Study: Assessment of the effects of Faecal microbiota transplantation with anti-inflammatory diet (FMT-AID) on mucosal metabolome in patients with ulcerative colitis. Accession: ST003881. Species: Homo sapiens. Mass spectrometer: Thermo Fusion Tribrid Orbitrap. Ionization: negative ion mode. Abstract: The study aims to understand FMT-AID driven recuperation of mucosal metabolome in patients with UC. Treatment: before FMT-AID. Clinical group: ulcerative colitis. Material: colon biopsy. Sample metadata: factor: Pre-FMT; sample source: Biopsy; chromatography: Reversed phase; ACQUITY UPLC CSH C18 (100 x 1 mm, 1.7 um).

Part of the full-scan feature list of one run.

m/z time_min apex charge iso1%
324.9926 2.68 1.3e4 - -
438.9852 2.68 9.0e3 - -
226.9661 2.68 6.5e3 - -
168.0302 2.68 6.1e3 - -
232.9446 2.71 1.3e4 - -
173.5383 2.74 3.4e4 - -
146.9232 2.74 2.1e4 - -
251.9383 2.74 9.7e3 - -
90.9964 2.74 8.8e3 - -
192.8904 2.74 5.8e3 - -
199.8812 2.77 2.0e4 - -
204.9667 2.77 1.6e4 - -
283.9028 2.77 1.6e4 - -
139.0399 2.77 7.7e3 - -
252.9035 2.77 7.6e3 - -
127.0035 2.77 5.6e3 - -
157.9008 2.80 7.0e4 - -
164.9474 2.80 5.6e4 - -
246.8866 2.80 2.3e4 - -
159.8938 2.80 1.3e4 - -
196.9851 2.80 1.2e4 - -
143.9330 2.80 1.2e4 - -
180.8786 2.80 9.3e3 - -
158.9010 2.80 9.3e3 - -
174.0771 2.80 8.8e3 - -
232.9351 2.80 8.0e3 - -
220.9088 2.80 7.6e3 - -
326.9037 2.80 7.6e3 - -
237.0882 2.80 7.1e3 - -
449.0264 2.80 6.0e3 - -
186.9036 2.83 5.1e4 - -
98.9557 2.83 3.2e4 - -
142.9137 2.83 2.6e4 - -
178.8804 2.83 2.0e4 - -
180.9125 2.83 8.9e3 - -
196.9411 2.83 8.3e3 - -
102.9486 2.83 7.3e3 - -
343.9952 2.83 6.7e3 - -
111.0450 2.83 5.8e3 - -
88.9879 2.86 8.3e4 - -
72.9929 2.86 5.5e4 - -
146.9232 2.86 2.7e4 - -
205.9327 2.86 1.5e4 - -
202.9158 2.86 1.2e4 - -
176.8748 2.86 1.2e4 - -
189.0212 2.86 1.1e4 - -
422.0879 2.86 9.8e3 - -
203.9364 2.86 9.2e3 - -
171.1026 2.86 9.1e3 - -
248.9096 2.86 8.4e3 - -
166.0145 2.86 7.8e3 - -
190.9284 2.89 7.5e4 - -
184.9159 2.89 3.0e4 - -
307.8907 2.89 2.3e4 - -
186.9295 2.89 2.2e4 - -
241.8921 2.89 1.8e4 - -
126.0308 2.89 1.7e4 - -
258.9162 2.89 1.6e4 - -
155.8741 2.89 1.5e4 - -
281.9502 2.89 1.5e4 - -
142.9531 2.89 1.4e4 - -
248.9189 2.89 1.2e4 - -
177.0208 2.89 8.6e3 - -
254.9171 2.89 8.5e3 - -
403.8787 2.89 8.4e3 - -
208.9325 2.89 7.9e3 - -
286.9699 2.89 7.6e3 - -
268.8685 2.89 7.5e3 - -
607.1753 2.89 7.1e3 - -
101.0050 2.89 6.6e3 - -
443.8656 2.89 5.8e3 - -
198.9364 2.92 6.0e4 - -
303.0836 2.92 4.4e4 - -
133.0505 2.92 3.3e4 - -
146.9385 2.92 3.2e4 - -
173.0067 2.92 2.4e4 - -
232.9981 2.92 1.4e4 - -
305.9317 2.92 1.1e4 - -
221.0820 2.92 1.0e4 - -
235.9446 2.92 9.9e3 - -
285.0730 2.92 9.8e3 - -
309.8702 2.92 9.0e3 - -
325.9011 2.92 8.7e3 - -
266.9240 2.92 8.3e3 - -
105.9603 2.92 7.8e3 - -
291.8746 2.92 7.4e3 - -
385.8738 2.92 6.9e3 - -
325.0655 2.92 6.4e3 - -
232.9318 2.92 6.2e3 - -
171.0274 2.94 3.9e4 - -
91.0134 2.94 3.7e4 - -
451.1208 2.94 2.6e4 - -
229.0831 2.94 1.1e4 - -
368.9996 2.94 9.6e3 - -
149.0454 2.94 7.1e3 - -
126.9049 2.94 7.1e3 - -
183.0663 2.94 6.4e3 - -
329.8387 2.94 5.7e3 - -
241.8827 2.97 2.6e4 - -
88.0039 2.97 1.2e4 - -
136.0403 2.97 1.1e4 - -
359.8713 2.97 1.1e4 - -
247.9626 2.97 1.1e4 - -
197.9402 2.97 8.9e3 - -
201.1245 2.97 8.3e3 - -
359.8526 2.97 7.3e3 - -
75.0156 2.97 6.6e3 - -
158.9086 2.97 6.5e3 - -
90.9942 3.00 4.2e4 - -
142.9961 3.00 3.0e4 - -
162.8933 3.00 1.7e4 - -
104.0207 3.00 1.3e4 - -
318.0767 3.00 1.0e4 - -
159.1026 3.00 8.2e3 - -
112.0038 3.00 7.0e3 - -
384.9356 3.00 6.6e3 - -
371.9011 3.03 2.5e4 - -
89.0337 3.03 1.3e4 - -
284.0212 3.03 1.0e4 - -
412.0426 3.03 9.4e3 - -
547.1199 3.03 9.2e3 - -
170.9414 3.03 8.6e3 - -
471.0359 3.03 8.4e3 - -
337.8885 3.03 7.8e3 - -
118.0508 3.03 7.3e3 - -
307.8562 3.03 7.0e3 - -
267.0816 3.03 6.7e3 - -
91.0128 3.06 4.4e4 - -
179.9362 3.06 2.2e4 - -
465.0191 3.06 1.1e4 - -
376.0864 3.06 1.0e4 - -
188.8876 3.06 8.8e3 - -
208.0545 3.06 6.7e3 - -
194.0459 3.06 6.7e3 - -
350.0720 3.09 3.9e4 - -
163.9413 3.09 1.4e4 - -
380.0516 3.09 8.5e3 - -
283.0817 3.09 8.0e3 - -
207.0682 3.09 7.1e3 - -
272.9674 3.09 6.3e3 - -
411.9962 3.12 3.6e4 - -
305.0475 3.12 1.8e4 - -
535.1546 3.12 1.7e4 - -
365.0505 3.12 1.5e4 - -
143.0712 3.12 1.2e4 - -
325.0324 3.12 1.1e4 - -
318.0612 3.12 1.1e4 - -
479.9836 3.12 1.0e4 - -
387.0230 3.12 9.1e3 - -
427.0071 3.12 8.5e3 - -
418.0596 3.12 7.2e3 - -
345.0802 3.12 7.0e3 - -
240.8710 3.12 6.9e3 - -
267.0253 3.12 6.6e3 - -
303.0503 3.15 6.3e4 - -
330.0693 3.15 5.5e4 - -
91.0129 3.15 4.3e4 - -
397.0316 3.15 3.4e4 - -
403.0486 3.15 3.2e4 - -
328.0901 3.15 3.0e4 - -
268.0711 3.15 2.7e4 - -
326.0566 3.15 2.4e4 - -
257.0781 3.15 2.4e4 - -
365.0411 3.15 1.9e4 - -
306.0767 3.15 1.7e4 - -
219.9313 3.15 1.2e4 - -
361.0906 3.15 1.1e4 - -
286.9084 3.15 9.1e3 - -
313.0792 3.15 8.5e3 - -
461.9786 3.15 8.4e3 - -
162.0488 3.15 6.0e3 - -
655.1092 3.18 3.6e4 1 23
664.0567 3.18 3.5e4 1 31
67.9049 3.18 2.7e4 - -
347.0593 3.18 2.2e4 - -
190.0721 3.18 1.8e4 - -
102.0195 3.18 1.4e4 - -
671.0741 3.18 1.4e4 - -
385.0097 3.18 1.2e4 - -
732.0442 3.18 9.1e3 - -
187.8888 3.18 8.5e3 - -
739.0617 3.18 7.7e3 - -
309.8797 3.18 7.4e3 - -
67.9055 3.18 7.4e3 - -
649.0919 3.21 3.1e4 - -
259.1301 3.21 1.4e4 - -
190.8884 3.21 1.2e4 - -
95.0249 3.21 9.0e3 - -
424.8182 3.21 7.5e3 - -
711.0703 3.21 7.3e3 - -
205.9359 3.24 2.2e4 - -
677.0911 3.24 1.1e4 - -
164.8954 3.24 9.4e3 - -
177.0210 3.24 8.5e3 - -
237.9078 3.24 8.3e3 - -
169.0505 3.24 7.0e3 - -
75.0014 3.24 6.6e3 - -
139.0148 3.24 6.4e3 - -
218.0671 3.27 3.2e4 - -
89.0153 3.27 1.5e4 - -
